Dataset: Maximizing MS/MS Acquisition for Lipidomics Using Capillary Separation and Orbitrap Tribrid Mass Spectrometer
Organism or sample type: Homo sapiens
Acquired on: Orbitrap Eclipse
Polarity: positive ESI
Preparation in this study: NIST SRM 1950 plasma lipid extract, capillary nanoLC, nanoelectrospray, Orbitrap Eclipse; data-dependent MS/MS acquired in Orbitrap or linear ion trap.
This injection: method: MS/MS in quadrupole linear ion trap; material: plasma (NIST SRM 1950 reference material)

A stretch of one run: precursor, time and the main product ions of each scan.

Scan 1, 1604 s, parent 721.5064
|| Peak m/z || rel. int. ||
|| 184.1170 || 45 ||
|| 383.1390 || 15 ||
|| 439.2671 || 116 ||
|| 494.9641 || 28 ||
|| 495.3640 || 809 ||
|| 496.4581 || 12 ||
|| 551.4230 || 999 ||
|| 552.1240 || 30 ||
|| 598.5421 || 30 ||
|| 606.7160 || 12 ||
|| 607.4680 || 933 ||
|| 608.3080 || 16 ||
|| 663.4960 || 441 ||
|| 664.1890 || 14 ||

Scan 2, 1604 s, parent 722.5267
|| Peak m/z || rel. int. ||
|| 91.0121 || 118 ||
|| 97.0871 || 91 ||
|| 107.0720 || 89 ||
|| 109.1400 || 132 ||
|| 119.0841 || 143 ||
|| 128.9761 || 127 ||
|| 133.0710 || 151 ||
|| 135.1490 || 95 ||
|| 146.9790 || 289 ||
|| 161.0040 || 105 ||
|| 203.1670 || 211 ||
|| 266.2540 || 157 ||
|| 269.0810 || 152 ||
|| 361.3190 || 999 ||
|| 364.3531 || 549 ||
|| 495.3240 || 382 ||
|| 496.2130 || 332 ||
|| 497.4200 || 332 ||
|| 551.4940 || 402 ||
|| 552.3200 || 488 ||
|| 553.2681 || 454 ||
|| 600.5590 || 188 ||
|| 607.4110 || 336 ||
|| 608.4180 || 409 ||
|| 609.4440 || 417 ||
|| 663.4000 || 277 ||
|| 664.4010 || 219 ||
|| 665.6020 || 298 ||

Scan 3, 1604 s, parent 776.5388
|| Peak m/z || rel. int. ||
|| 69.9680 || 68 ||
|| 79.1080 || 52 ||
|| 81.1001 || 88 ||
|| 114.0910 || 346 ||
|| 115.1200 || 144 ||
|| 123.0370 || 56 ||
|| 146.9361 || 69 ||
|| 147.9190 || 58 ||
|| 184.1070 || 999 ||
|| 185.0800 || 207 ||
|| 207.9801 || 62 ||
|| 300.2920 || 79 ||
|| 387.1570 || 92 ||
|| 388.3900 || 188 ||
|| 390.4141 || 58 ||
|| 391.7010 || 62 ||
|| 495.3210 || 435 ||
|| 496.3400 || 465 ||
|| 551.2911 || 298 ||
|| 552.4501 || 624 ||
|| 552.9720 || 56 ||
|| 594.6450 || 134 ||
|| 605.6821 || 74 ||
|| 607.4800 || 257 ||
|| 608.4050 || 683 ||
|| 653.4811 || 154 ||
|| 664.4580 || 428 ||
|| 760.3441 || 93 ||

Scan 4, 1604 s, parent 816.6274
|| Peak m/z || rel. int. ||
|| 81.1100 || 28 ||
|| 86.0230 || 115 ||
|| 125.0920 || 26 ||
|| 146.9900 || 18 ||
|| 154.0750 || 16 ||
|| 184.0511 || 999 ||
|| 185.0531 || 327 ||
|| 186.0470 || 314 ||
|| 187.0251 || 48 ||
|| 214.1040 || 146 ||
|| 443.2810 || 13 ||
|| 502.4440 || 73 ||
|| 503.2310 || 62 ||
|| 504.2631 || 24 ||
|| 506.4910 || 55 ||
|| 507.3061 || 26 ||
|| 508.5790 || 14 ||
|| 526.2860 || 17 ||
|| 527.3801 || 12 ||
|| 528.1840 || 21 ||
|| 603.6670 || 15 ||
|| 633.5121 || 53 ||
|| 757.5420 || 49 ||
|| 760.3060 || 11 ||

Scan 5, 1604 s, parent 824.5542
|| Peak m/z || rel. int. ||
|| 70.9220 || 10 ||
|| 86.0210 || 160 ||
|| 100.1101 || 19 ||
|| 125.0100 || 22 ||
|| 162.8780 || 220 ||
|| 184.0540 || 999 ||
|| 185.0170 || 35 ||
|| 186.1101 || 18 ||
|| 198.0791 || 70 ||
|| 506.4021 || 10 ||
|| 603.5310 || 48 ||
|| 641.2620 || 16 ||
|| 641.6480 || 20 ||
|| 765.5021 || 280 ||

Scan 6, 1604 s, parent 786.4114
|| Peak m/z || rel. int. ||
|| 86.8980 || 727 ||
|| 87.8960 || 999 ||
|| 90.0260 || 27 ||
|| 91.9110 || 85 ||
|| 97.0300 || 127 ||
|| 100.9490 || 263 ||
|| 103.8970 || 26 ||
|| 104.9370 || 170 ||
|| 105.9680 || 130 ||
|| 118.9860 || 64 ||
|| 119.9060 || 43 ||
|| 124.1060 || 32 ||
|| 128.0630 || 338 ||
|| 136.1690 || 26 ||
|| 144.0290 || 24 ||
|| 186.0380 || 114 ||
|| 263.2120 || 22 ||
|| 341.2040 || 47 ||
|| 443.2870 || 47 ||
|| 447.3530 || 50 ||
|| 502.4180 || 420 ||
|| 504.3481 || 28 ||
|| 506.3750 || 465 ||
|| 520.4180 || 93 ||
|| 522.3980 || 29 ||
|| 524.3990 || 884 ||
|| 603.5810 || 420 ||

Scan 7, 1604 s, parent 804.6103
|| Peak m/z || rel. int. ||
|| 86.0950 || 11 ||
|| 88.0751 || 30 ||
|| 142.1201 || 140 ||
|| 184.0690 || 47 ||
|| 383.2801 || 17 ||
|| 439.2850 || 140 ||
|| 495.3350 || 964 ||
|| 551.3650 || 999 ||
|| 607.4480 || 791 ||
|| 621.5090 || 31 ||
|| 663.5571 || 332 ||
|| 745.5850 || 14 ||

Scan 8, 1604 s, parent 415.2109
|| Peak m/z || rel. int. ||
|| 56.9231 || 38 ||
|| 70.9631 || 22 ||
|| 72.9700 || 52 ||
|| 84.9891 || 28 ||
|| 90.9401 || 89 ||
|| 91.9540 || 35 ||
|| 96.9810 || 18 ||
|| 102.8710 || 23 ||
|| 111.1200 || 40 ||
|| 119.1090 || 999 ||
|| 120.1120 || 590 ||
|| 123.0841 || 43 ||
|| 128.9570 || 79 ||
|| 135.1430 || 32 ||
|| 147.1451 || 22 ||
|| 151.0450 || 28 ||
|| 152.0121 || 19 ||
|| 192.2091 || 19 ||
|| 202.0420 || 59 ||
|| 255.2271 || 58 ||
|| 284.8660 || 19 ||
|| 318.3480 || 30 ||
|| 344.9290 || 46 ||
|| 345.7030 || 49 ||
|| 346.0990 || 145 ||
|| 355.9060 || 17 ||
|| 356.2610 || 25 ||
|| 388.3130 || 19 ||

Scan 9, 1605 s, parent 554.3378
|| Peak m/z || rel. int. ||
|| 223.0410 || 10 ||
|| 241.0710 || 18 ||
|| 329.1340 || 28 ||
|| 330.0410 || 18 ||
|| 354.9701 || 20 ||
|| 383.9481 || 19 ||
|| 384.2581 || 25 ||
|| 385.1431 || 108 ||
|| 386.1591 || 103 ||
|| 440.2560 || 61 ||
|| 441.2550 || 300 ||
|| 442.2581 || 388 ||
|| 496.2240 || 25 ||
|| 497.3570 || 315 ||
|| 498.3290 || 999 ||

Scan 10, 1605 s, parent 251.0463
|| Peak m/z || rel. int. ||
|| 57.0590 || 269 ||
|| 59.0210 || 999 ||
|| 60.0790 || 376 ||
|| 72.9651 || 56 ||
|| 77.0490 || 83 ||
|| 84.9560 || 78 ||
|| 95.0720 || 269 ||
|| 96.0780 || 354 ||
|| 99.0000 || 81 ||
|| 101.0790 || 254 ||
|| 102.9911 || 112 ||
|| 121.1191 || 59 ||
|| 139.9581 || 112 ||
|| 148.8460 || 74 ||
|| 149.1710 || 121 ||
|| 149.9971 || 157 ||
|| 151.9630 || 124 ||
|| 152.9490 || 90 ||
|| 153.9441 || 402 ||
|| 176.1240 || 93 ||
|| 177.8090 || 54 ||
|| 192.0170 || 67 ||
|| 195.9620 || 276 ||
|| 210.1811 || 88 ||
|| 216.2730 || 54 ||
|| 224.0610 || 105 ||
|| 234.0720 || 463 ||
|| 235.1700 || 687 ||

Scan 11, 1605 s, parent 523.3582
|| Peak m/z || rel. int. ||
|| 57.0730 || 31 ||
|| 69.0261 || 16 ||
|| 81.0520 || 13 ||
|| 84.9720 || 53 ||
|| 86.0330 || 38 ||
|| 99.9841 || 12 ||
|| 104.0500 || 585 ||
|| 105.0321 || 142 ||
|| 109.0980 || 74 ||
|| 151.1060 || 12 ||
|| 165.2110 || 20 ||
|| 167.0601 || 18 ||
|| 184.0361 || 999 ||
|| 185.1651 || 203 ||
|| 224.9721 || 29 ||
|| 229.7870 || 14 ||
|| 239.1501 || 18 ||
|| 265.3180 || 17 ||
|| 267.2161 || 11 ||
|| 295.1651 || 12 ||
|| 340.4201 || 26 ||
|| 355.4391 || 13 ||
|| 365.2590 || 17 ||
|| 439.6700 || 31 ||
|| 445.2670 || 14 ||
|| 446.3951 || 15 ||
|| 467.4211 || 26 ||
|| 505.4070 || 177 ||

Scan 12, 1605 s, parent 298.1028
|| Peak m/z || rel. int. ||
|| 54.9340 || 221 ||
|| 57.0621 || 999 ||
|| 58.9400 || 161 ||
|| 75.0390 || 329 ||
|| 80.9821 || 233 ||
|| 87.0470 || 148 ||
|| 87.9861 || 417 ||
|| 90.9751 || 713 ||
|| 93.1200 || 144 ||
|| 94.0520 || 148 ||
|| 98.9980 || 280 ||
|| 105.0561 || 154 ||
|| 121.0921 || 218 ||
|| 123.9171 || 119 ||
|| 133.0831 || 116 ||
|| 136.8430 || 117 ||
|| 152.0961 || 158 ||
|| 182.0120 || 251 ||
|| 192.9351 || 131 ||
|| 199.9671 || 117 ||
|| 201.0381 || 125 ||
|| 210.2360 || 133 ||
|| 226.0761 || 633 ||
|| 227.1140 || 782 ||
|| 228.0590 || 549 ||
|| 281.2850 || 126 ||
|| 281.9190 || 850 ||
|| 283.9290 || 585 ||

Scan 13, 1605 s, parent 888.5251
|| Peak m/z || rel. int. ||
|| 80.9720 || 52 ||
|| 95.0860 || 55 ||
|| 104.0870 || 55 ||
|| 125.0010 || 64 ||
|| 153.0921 || 57 ||
|| 162.9751 || 73 ||
|| 184.1440 || 211 ||
|| 237.1471 || 58 ||
|| 241.9620 || 606 ||
|| 258.0511 || 101 ||
|| 259.9450 || 250 ||
|| 285.9271 || 642 ||
|| 293.0730 || 79 ||
|| 313.7750 || 50 ||
|| 443.2671 || 79 ||
|| 447.1570 || 75 ||
|| 502.3810 || 999 ||
|| 506.3741 || 784 ||
|| 506.8250 || 83 ||
|| 521.2350 || 81 ||
|| 524.2410 || 209 ||
|| 550.5040 || 57 ||
|| 558.3730 || 130 ||
|| 563.3951 || 69 ||
|| 580.3940 || 191 ||
|| 603.5671 || 297 ||
|| 604.6090 || 65 ||
|| 661.5350 || 171 ||

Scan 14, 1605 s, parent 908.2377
|| Peak m/z || rel. int. ||
|| 91.0770 || 128 ||
|| 222.1260 || 173 ||
|| 224.8980 || 234 ||
|| 225.9551 || 98 ||
|| 269.2860 || 315 ||
|| 281.0930 || 105 ||
|| 285.0560 || 323 ||
|| 286.0050 || 97 ||
|| 299.0891 || 698 ||
|| 300.2040 || 380 ||
|| 305.8370 || 429 ||
|| 306.2230 || 676 ||
|| 306.7000 || 200 ||
|| 307.1441 || 99 ||
|| 341.1420 || 158 ||
|| 355.1310 || 999 ||
|| 355.9010 || 750 ||
|| 358.8320 || 456 ||
|| 359.9771 || 305 ||
|| 360.2940 || 185 ||
|| 414.8080 || 162 ||
|| 428.9821 || 207 ||
|| 470.2401 || 121 ||
|| 497.0640 || 90 ||
|| 500.8070 || 111 ||
|| 587.3110 || 144 ||
|| 640.5260 || 116 ||
|| 764.2940 || 87 ||

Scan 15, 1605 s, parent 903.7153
|| Peak m/z || rel. int. ||
|| 105.0510 || 52 ||
|| 166.0270 || 40 ||
|| 184.0820 || 999 ||
|| 221.0510 || 57 ||
|| 236.1831 || 58 ||
|| 241.0580 || 76 ||
|| 260.0320 || 46 ||
|| 273.2981 || 66 ||
|| 299.8740 || 104 ||
|| 300.9670 || 354 ||
|| 367.2760 || 102 ||
|| 453.9190 || 62 ||
|| 463.0480 || 63 ||
|| 480.5010 || 94 ||
|| 483.3680 || 84 ||
|| 503.3510 || 48 ||
|| 506.3830 || 185 ||
|| 539.1060 || 86 ||
|| 539.4120 || 116 ||
|| 559.6281 || 52 ||
|| 577.2870 || 69 ||
|| 595.8400 || 85 ||
|| 603.6010 || 47 ||
|| 619.1671 || 40 ||
|| 623.3970 || 134 ||
|| 663.7260 || 39 ||
|| 784.4211 || 133 ||
|| 786.9320 || 85 ||

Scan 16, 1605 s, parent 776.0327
|| Peak m/z || rel. int. ||
|| 86.1050 || 128 ||
|| 149.1310 || 47 ||
|| 184.0790 || 999 ||
|| 185.0660 || 53 ||
|| 185.8561 || 45 ||
|| 216.1920 || 54 ||
|| 225.1311 || 48 ||
|| 239.9590 || 36 ||
|| 244.2020 || 49 ||
|| 300.1280 || 35 ||
|| 315.3460 || 379 ||
|| 343.0301 || 36 ||
|| 356.0961 || 57 ||
|| 359.0930 || 41 ||
|| 425.8810 || 93 ||
|| 467.8911 || 152 ||
|| 483.0220 || 60 ||
|| 485.5090 || 36 ||
|| 508.8710 || 40 ||
|| 509.7590 || 240 ||
|| 513.8960 || 51 ||
|| 523.2900 || 39 ||
|| 551.4160 || 36 ||
|| 564.2090 || 47 ||
|| 577.9020 || 36 ||
|| 604.2870 || 45 ||
|| 605.1111 || 108 ||
|| 686.0520 || 38 ||

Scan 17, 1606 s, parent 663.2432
|| Peak m/z || rel. int. ||
|| 383.3800 || 17 ||
|| 384.3800 || 18 ||
|| 439.4180 || 104 ||
|| 440.4330 || 168 ||
|| 495.1940 || 115 ||
|| 496.3990 || 999 ||
|| 551.4901 || 202 ||
|| 552.3850 || 887 ||
|| 607.4771 || 56 ||
|| 608.4070 || 523 ||

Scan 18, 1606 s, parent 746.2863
|| Peak m/z || rel. int. ||
|| 86.0110 || 39 ||
|| 183.7800 || 50 ||
|| 184.1040 || 999 ||
|| 185.0701 || 156 ||
|| 185.8830 || 20 ||
|| 286.2330 || 96 ||
|| 286.7621 || 13 ||
|| 287.2870 || 240 ||
|| 439.2591 || 18 ||
|| 578.5800 || 26 ||
|| 601.6921 || 12 ||
|| 623.6590 || 27 ||

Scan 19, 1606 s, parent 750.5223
|| Peak m/z || rel. int. ||
|| 66.9520 || 23 ||
|| 71.0971 || 18 ||
|| 81.0411 || 48 ||
|| 86.0561 || 16 ||
|| 95.0940 || 50 ||
|| 97.0850 || 23 ||
|| 107.1190 || 11 ||
|| 109.1100 || 41 ||
|| 111.1080 || 13 ||
|| 137.0871 || 10 ||
|| 146.8900 || 752 ||
|| 184.0851 || 348 ||
|| 185.0381 || 65 ||
|| 263.2461 || 16 ||
|| 443.2281 || 10 ||
|| 465.2370 || 42 ||
|| 469.3350 || 14 ||
|| 603.5961 || 337 ||
|| 604.2280 || 10 ||
|| 625.5930 || 999 ||

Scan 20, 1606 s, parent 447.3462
|| Peak m/z || rel. int. ||
|| 56.8980 || 216 ||
|| 71.0210 || 224 ||
|| 72.0111 || 225 ||
|| 72.9960 || 315 ||
|| 85.0360 || 163 ||
|| 86.0791 || 187 ||
|| 90.9710 || 185 ||
|| 98.9721 || 250 ||
|| 100.0920 || 166 ||
|| 102.0570 || 105 ||
|| 124.9980 || 563 ||
|| 132.9721 || 114 ||
|| 148.9520 || 869 ||
|| 149.8370 || 279 ||
|| 162.9901 || 351 ||
|| 171.0600 || 181 ||
|| 180.8430 || 139 ||
|| 181.1650 || 291 ||
|| 193.1360 || 139 ||
|| 199.1740 || 260 ||
|| 225.8700 || 114 ||
|| 284.1020 || 97 ||
|| 324.1400 || 133 ||
|| 359.7650 || 173 ||
|| 360.3611 || 111 ||
|| 361.9030 || 999 ||
|| 370.4160 || 98 ||
|| 430.4110 || 223 ||

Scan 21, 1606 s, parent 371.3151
|| Peak m/z || rel. int. ||
|| 73.0210 || 624 ||
|| 74.9580 || 89 ||
|| 90.9940 || 681 ||
|| 91.8840 || 72 ||
|| 93.0050 || 186 ||
|| 101.1400 || 107 ||
|| 111.1030 || 242 ||
|| 129.1670 || 377 ||
|| 147.0860 || 156 ||
|| 148.1491 || 112 ||
|| 149.0771 || 134 ||
|| 151.0101 || 58 ||
|| 153.1100 || 59 ||
|| 173.1531 || 98 ||
|| 187.2050 || 81 ||
|| 260.8181 || 80 ||
|| 268.1420 || 79 ||
|| 271.1070 || 158 ||
|| 277.2320 || 58 ||
|| 285.0141 || 390 ||
|| 286.0401 || 65 ||
|| 286.9850 || 999 ||
|| 301.0670 || 221 ||
|| 301.3681 || 58 ||
|| 303.1280 || 83 ||
|| 337.1351 || 91 ||
|| 354.9420 || 340 ||
|| 357.0221 || 424 ||

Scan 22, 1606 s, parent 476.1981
|| Peak m/z || rel. int. ||
|| 102.0241 || 330 ||
|| 123.1240 || 689 ||
|| 149.0040 || 400 ||
|| 166.9330 || 423 ||
|| 167.8891 || 422 ||
|| 202.0451 || 582 ||
|| 222.1220 || 433 ||
|| 223.0530 || 360 ||
|| 224.0111 || 353 ||
|| 225.0850 || 421 ||
|| 225.8561 || 332 ||
|| 227.0770 || 440 ||
|| 228.0411 || 516 ||
|| 239.0630 || 465 ||
|| 239.9810 || 830 ||
|| 242.1010 || 447 ||
|| 284.8711 || 387 ||
|| 296.2430 || 378 ||
|| 297.0571 || 382 ||
|| 298.0160 || 336 ||
|| 300.0070 || 593 ||
|| 301.9850 || 972 ||
|| 334.7831 || 479 ||
|| 367.2630 || 364 ||
|| 371.2340 || 455 ||
|| 372.1200 || 999 ||
|| 423.0710 || 494 ||
|| 423.4871 || 336 ||

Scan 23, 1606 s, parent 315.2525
|| Peak m/z || rel. int. ||
|| 55.0620 || 181 ||
|| 57.0241 || 514 ||
|| 71.0411 || 127 ||
|| 81.0190 || 346 ||
|| 83.0651 || 118 ||
|| 85.0560 || 138 ||
|| 90.9880 || 127 ||
|| 95.0970 || 109 ||
|| 97.0240 || 121 ||
|| 98.8950 || 154 ||
|| 111.0611 || 174 ||
|| 121.0960 || 194 ||
|| 122.0580 || 111 ||
|| 123.1131 || 228 ||
|| 139.1450 || 194 ||
|| 140.1001 || 220 ||
|| 143.9300 || 105 ||
|| 148.9981 || 163 ||
|| 149.9240 || 106 ||
|| 158.8900 || 170 ||
|| 160.0561 || 130 ||
|| 164.9530 || 145 ||
|| 176.1481 || 168 ||
|| 182.9311 || 105 ||
|| 203.0190 || 106 ||
|| 204.0580 || 355 ||
|| 216.0880 || 999 ||
|| 227.0821 || 117 ||

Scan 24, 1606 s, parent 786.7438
|| Peak m/z || rel. int. ||
|| 86.8830 || 317 ||
|| 87.9160 || 701 ||
|| 88.9760 || 999 ||
|| 92.0130 || 43 ||
|| 94.8870 || 51 ||
|| 98.0860 || 249 ||
|| 101.9230 || 52 ||
|| 104.9530 || 74 ||
|| 106.1430 || 54 ||
|| 107.0600 || 130 ||
|| 121.0260 || 23 ||
|| 123.9420 || 18 ||
|| 126.0510 || 498 ||
|| 127.0400 || 186 ||
|| 128.0790 || 225 ||
|| 132.8670 || 17 ||
|| 185.8960 || 64 ||
|| 337.2180 || 10 ||
|| 341.1020 || 15 ||
|| 443.3240 || 22 ||
|| 447.2610 || 24 ||
|| 502.3520 || 165 ||
|| 506.4130 || 185 ||
|| 520.4500 || 28 ||
|| 524.3860 || 217 ||

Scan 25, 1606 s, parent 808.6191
|| Peak m/z || rel. int. ||
|| 71.0210 || 21 ||
|| 95.1240 || 29 ||
|| 97.1281 || 13 ||
|| 147.0300 || 527 ||
|| 184.1120 || 342 ||
|| 263.2550 || 13 ||
|| 465.3010 || 55 ||
|| 469.3540 || 17 ||
|| 506.4280 || 11 ||
|| 603.6600 || 358 ||
|| 625.5980 || 999 ||
|| 749.5960 || 370 ||

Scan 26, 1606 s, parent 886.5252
|| Peak m/z || rel. int. ||
|| 86.0650 || 106 ||
|| 95.0371 || 115 ||
|| 104.1440 || 212 ||
|| 123.0740 || 116 ||
|| 184.1220 || 509 ||
|| 209.2430 || 113 ||
|| 267.1261 || 122 ||
|| 268.0400 || 600 ||
|| 271.1440 || 91 ||
|| 284.0060 || 999 ||
|| 294.0700 || 94 ||
|| 322.1130 || 223 ||
|| 363.3130 || 154 ||
|| 377.2520 || 86 ||
|| 400.1330 || 101 ||
|| 446.0750 || 216 ||
|| 503.4791 || 191 ||
|| 506.3310 || 128 ||
|| 508.4000 || 88 ||
|| 518.2090 || 152 ||
|| 534.2760 || 111 ||
|| 534.8871 || 276 ||
|| 560.1921 || 97 ||
|| 573.3331 || 120 ||
|| 603.4730 || 474 ||
|| 603.8181 || 108 ||
|| 686.4730 || 90 ||
|| 696.3980 || 100 ||

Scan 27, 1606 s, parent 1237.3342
|| Peak m/z || rel. int. ||
|| 86.0461 || 946 ||
|| 146.9391 || 777 ||
|| 502.2560 || 999 ||
|| 503.0810 || 153 ||
|| 503.5010 || 154 ||
|| 506.1390 || 160 ||
|| 506.4751 || 293 ||
|| 507.2890 || 343 ||
|| 507.6160 || 128 ||
|| 532.8691 || 122 ||
|| 560.4710 || 141 ||
|| 595.1200 || 129 ||
|| 596.1090 || 126 ||
|| 597.2600 || 163 ||
|| 599.0500 || 185 ||
|| 599.5161 || 226 ||
|| 603.5600 || 304 ||
|| 604.6600 || 145 ||
|| 625.5411 || 607 ||
|| 626.5571 || 366 ||
|| 635.9980 || 169 ||
|| 749.6880 || 159 ||
|| 751.0231 || 139 ||
|| 751.4710 || 120 ||
|| 779.9710 || 124 ||
|| 794.5690 || 124 ||
|| 809.3470 || 128 ||
|| 1084.1550 || 149 ||

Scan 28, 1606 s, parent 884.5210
|| Peak m/z || rel. int. ||
|| 86.1071 || 386 ||
|| 95.1100 || 86 ||
|| 104.0980 || 605 ||
|| 184.1261 || 284 ||
|| 225.9670 || 84 ||
|| 267.1070 || 84 ||
|| 267.7721 || 98 ||
|| 281.9160 || 557 ||
|| 284.0200 || 631 ||
|| 284.6951 || 72 ||
|| 307.9641 || 165 ||
|| 308.2770 || 174 ||
|| 308.9041 || 91 ||
|| 309.9531 || 214 ||
|| 337.9290 || 277 ||
|| 447.2171 || 178 ||
|| 449.0410 || 72 ||
|| 469.5471 || 80 ||
|| 490.8670 || 61 ||
|| 502.3640 || 796 ||
|| 506.3580 || 999 ||
|| 518.3041 || 299 ||
|| 518.6650 || 75 ||
|| 529.0750 || 61 ||
|| 533.1581 || 105 ||
|| 534.5690 || 114 ||
|| 603.5330 || 144 ||
|| 624.5960 || 110 ||

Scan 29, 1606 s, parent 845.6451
|| Peak m/z || rel. int. ||
|| 86.0650 || 111 ||
|| 104.0670 || 25 ||
|| 124.9720 || 43 ||
|| 184.1010 || 999 ||
|| 185.0630 || 130 ||
|| 272.0001 || 14 ||
|| 335.0261 || 12 ||
|| 504.2490 || 10 ||
|| 551.4490 || 16 ||
|| 579.5040 || 10 ||
|| 581.0480 || 11 ||
|| 662.6220 || 19 ||
|| 686.6250 || 16 ||
|| 786.5591 || 12 ||

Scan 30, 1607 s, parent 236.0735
|| Peak m/z || rel. int. ||
|| 54.9180 || 282 ||
|| 56.9621 || 472 ||
|| 58.9810 || 999 ||
|| 66.9700 || 203 ||
|| 68.9601 || 263 ||
|| 83.0590 || 381 ||
|| 93.1060 || 454 ||
|| 95.0780 || 613 ||
|| 97.0860 || 344 ||
|| 98.9930 || 181 ||
|| 104.9600 || 401 ||
|| 107.0950 || 294 ||
|| 109.0720 || 295 ||
|| 121.1001 || 511 ||
|| 123.1380 || 226 ||
|| 135.0780 || 301 ||
|| 137.0521 || 186 ||
|| 141.1311 || 191 ||
|| 145.1190 || 154 ||
|| 149.1240 || 190 ||
|| 161.1390 || 321 ||
|| 179.1290 || 158 ||
|| 181.0131 || 363 ||
|| 191.2140 || 155 ||
|| 195.1731 || 200 ||
|| 209.0890 || 311 ||
|| 218.9530 || 269 ||
|| 219.9411 || 502 ||
